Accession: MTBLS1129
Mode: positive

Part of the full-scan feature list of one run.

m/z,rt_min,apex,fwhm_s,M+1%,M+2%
441.183,2.98,5.6e4,2,-,-
459.737,2.98,4.5e4,2,-,-
443.182,2.98,2.0e4,2,16,-
377.181,2.98,1.5e4,2,18,29
463.164,2.98,1.4e4,2,-,-
468.969,2.98,1.2e4,2,-,-
611.971,2.99,2.8e4,2,110,-
459.982,2.99,1.8e4,2,-,-
468.715,2.99,9.9e3,2,66,-
437.253,3.00,1.1e4,3,-,-
183.185,3.00,9.2e3,2,-,-
436.753,3.00,8.5e3,3,30,-
165.047,3.00,7.8e3,7,-,-
539.958,3.01,6.7e3,2,-,-
241.978,3.02,3.9e4,1,-,-
188.917,3.02,1.6e4,1,-,-
231.907,3.02,1.2e4,22,-,-
259.988,3.02,7.0e3,1,-,-
255.945,3.02,1.1e4,8,-,-
541.287,3.02,6.2e3,2,54,-
535.556,3.03,7.9e3,2,77,-
784.860,3.03,7.0e3,2,50,-
553.951,3.03,1.8e4,2,-,-
554.617,3.03,7.4e3,2,-,-
179.064,3.03,6.8e3,3,-,-
608.386,3.04,2.0e4,2,27,-
613.339,3.04,1.4e4,2,22,-
646.840,3.05,6.4e3,2,82,-
520.268,3.05,3.4e4,2,86,-
779.894,3.05,7.8e3,2,-,-
400.195,3.05,7.2e3,2,-,-
532.916,3.05,6.6e3,1,95,-
399.936,3.06,6.2e3,2,-,-
258.215,3.06,4.9e4,2,34,-
551.699,3.06,2.4e4,2,-,-
515.419,3.06,2.2e4,2,35,-
551.900,3.06,1.9e4,2,-,-
551.497,3.06,1.7e4,2,-,-
689.112,3.06,1.6e4,2,58,-
540.044,3.06,1.0e4,2,-,-
539.789,3.06,8.8e3,2,74,-
861.387,3.06,6.5e3,2,-,-
218.974,3.06,6.1e3,4,-,-
689.362,3.07,1.2e4,3,55,-
505.767,3.07,6.6e3,2,-,-
481.237,3.08,3.6e4,2,77,-
268.190,3.08,1.6e4,3,-,-
721.346,3.08,9.6e3,2,75,-
558.274,3.08,7.6e3,2,104,-
370.665,3.08,7.3e3,2,-,-
491.937,3.08,6.3e3,2,-,-
493.887,3.08,6.2e3,2,-,-
536.247,3.08,6.2e3,3,66,-
427.482,3.08,6.1e3,2,39,-
556.988,3.09,2.0e4,2,101,-
491.256,3.09,9.4e3,2,-,-
627.663,3.09,7.9e3,3,-,-
652.409,3.09,1.6e4,2,-,-
657.363,3.09,9.8e3,2,-,-
843.630,3.09,7.2e3,2,-,-
539.295,3.10,1.1e4,2,107,-
674.902,3.10,6.7e3,2,-,-
590.823,3.10,1.3e4,2,69,-
443.010,3.10,7.0e3,2,-,-
423.571,3.10,7.0e3,2,61,-
442.759,3.10,6.3e3,2,57,-
505.594,3.10,5.9e3,2,-,-
726.337,3.11,3.5e4,2,80,-
243.206,3.11,1.4e4,2,-,-
497.213,3.11,1.2e4,2,93,-
651.322,3.11,8.2e3,2,101,-
506.520,3.12,9.4e3,2,-,-
451.220,3.12,8.8e3,2,-,-
680.357,3.12,8.7e3,2,45,25
327.158,3.12,7.7e3,2,-,-
326.830,3.12,1.5e4,2,-,-
489.733,3.12,9.8e3,2,58,-
506.264,3.12,7.6e3,3,84,-
422.550,3.12,7.0e3,2,86,-
345.126,3.13,8.6e3,3,-,-
273.166,3.14,2.4e4,4,14,-
701.386,3.14,6.3e3,2,-,-
713.686,3.14,1.8e4,2,133,-
165.047,3.14,7.8e3,5,-,-
545.259,3.14,6.3e3,2,59,-
217.104,3.15,1.5e4,4,-,-
173.081,3.15,8.5e3,3,-,-
696.437,3.15,7.9e3,2,-,-
217.107,3.15,1.6e4,3,-,-
229.139,3.15,1.5e4,7,-,-
260.185,3.15,1.4e4,2,-,-
218.974,3.15,6.0e3,28,-,-
126.996,3.15,6.0e3,3,-,-
272.933,3.16,8.0e3,5,-,-
904.877,3.16,6.5e3,2,105,-
616.576,3.16,6.1e3,2,59,-
358.715,3.17,7.1e3,2,-,-
241.105,3.17,2.4e4,3,-,-
204.105,3.17,8.6e3,2,-,-
569.273,3.18,7.3e3,3,96,-
477.307,3.19,7.1e3,2,55,-
255.945,3.19,9.6e3,2,-,-
740.462,3.19,6.0e3,2,41,-
237.002,3.20,7.2e3,4,-,-
286.227,3.20,2.3e4,2,-,-
503.789,3.21,6.3e3,2,-,-
430.243,3.21,2.7e4,2,22,-
188.068,3.21,6.6e3,4,-,-
218.151,3.22,6.9e3,4,-,-
255.942,3.23,1.0e4,5,-,-
165.049,3.23,8.7e3,3,-,-
423.171,3.23,9.6e3,3,22,42
791.422,3.23,9.4e3,2,-,-
633.140,3.23,6.9e3,2,-,-
431.709,3.24,7.9e3,2,61,-
576.320,3.24,7.1e3,3,-,-
645.848,3.24,6.7e3,2,-,-
784.485,3.24,6.1e3,2,-,-
645.598,3.24,8.0e3,2,46,-
259.199,3.25,1.5e4,3,21,-
633.336,3.25,1.5e4,3,60,-
339.044,3.25,1.2e4,2,-,-
695.958,3.25,8.9e3,2,-,-
695.756,3.25,8.6e3,2,-,-
236.999,3.25,7.8e3,22,-,-
696.166,3.25,7.5e3,2,-,-
232.169,3.25,6.4e3,2,-,-
622.350,3.26,3.1e4,1,62,-
259.203,3.26,2.0e4,3,16,-
427.883,3.26,1.9e4,2,64,-
641.321,3.26,1.2e4,2,67,-
215.049,3.26,8.6e3,1,-,-
450.038,3.26,7.9e3,3,21,-
218.151,3.27,6.8e3,15,-,-
414.762,3.27,6.3e3,2,-,-
553.778,3.28,1.2e4,3,35,-
553.530,3.28,9.9e3,3,82,-
149.045,3.28,3.3e4,2,-,-
151.029,3.28,1.4e4,1,-,-
251.006,3.28,9.1e3,2,-,-
736.442,3.29,8.3e3,2,36,-
203.064,3.30,1.3e4,4,15,-
758.424,3.30,7.0e3,3,-,-
299.111,3.30,6.0e4,2,11,-
406.650,3.31,2.0e4,2,40,-
315.078,3.31,6.2e3,2,-,-
909.829,3.31,6.7e3,4,-,-
766.706,3.32,1.5e4,5,-,-
285.131,3.32,1.3e4,2,-,-
744.773,3.32,9.6e3,2,-,-
906.107,3.32,8.3e3,1,-,-
445.287,3.32,7.2e3,2,-,-
996.514,3.32,6.6e3,5,-,-
743.399,3.32,6.4e3,2,-,-
769.245,3.32,5.6e4,4,-,-
769.426,3.32,4.0e4,3,-,-
857.471,3.32,8.1e3,4,-,-
952.535,3.32,6.1e3,2,-,-
705.146,3.33,5.0e4,3,-,-
845.963,3.33,4.1e4,3,-,-
846.070,3.33,4.0e4,5,-,-
185.116,3.33,3.9e4,2,9,-
705.478,3.33,2.0e4,4,-,-
651.136,3.33,1.8e4,4,-,-
939.741,3.33,1.7e4,4,-,-
846.472,3.33,1.2e4,4,-,-
651.288,3.33,1.1e4,3,-,-
779.615,3.33,9.8e3,3,-,-
705.647,3.33,8.3e3,3,-,-
247.083,3.33,7.3e3,2,-,-
996.613,3.33,7.0e3,2,-,-
996.308,3.33,6.2e3,4,63,-
846.176,3.33,3.4e4,4,-,-
939.963,3.33,2.6e4,5,-,-
650.985,3.33,2.2e4,3,-,-
769.610,3.33,1.6e4,4,-,-
714.729,3.33,8.1e3,4,-,-
705.398,3.34,3.2e4,4,-,-
576.368,3.34,7.0e3,4,33,-
240.150,3.35,2.3e4,3,16,-
940.073,3.35,1.9e4,6,-,-
772.438,3.35,1.1e4,2,-,-
738.387,3.35,6.4e3,2,-,-
536.283,3.35,3.2e4,2,64,-
750.465,3.35,2.8e4,2,35,-
940.184,3.35,1.6e4,5,-,-
940.296,3.35,1.0e4,7,-,-
254.060,3.35,9.4e3,2,-,-
940.409,3.35,7.7e3,5,-,-
469.776,3.35,6.6e3,2,-,-
276.041,3.36,1.6e4,3,-,-
490.275,3.36,6.7e3,1,-,-
594.549,3.36,9.9e3,2,43,-
255.945,3.36,9.5e3,6,-,-
594.299,3.36,8.2e3,3,96,-
942.393,3.37,1.4e4,2,74,-
998.819,3.37,8.9e3,4,-,-
641.248,3.37,8.8e3,2,89,-
491.790,3.38,7.7e3,2,-,-
489.314,3.38,1.2e4,2,-,-
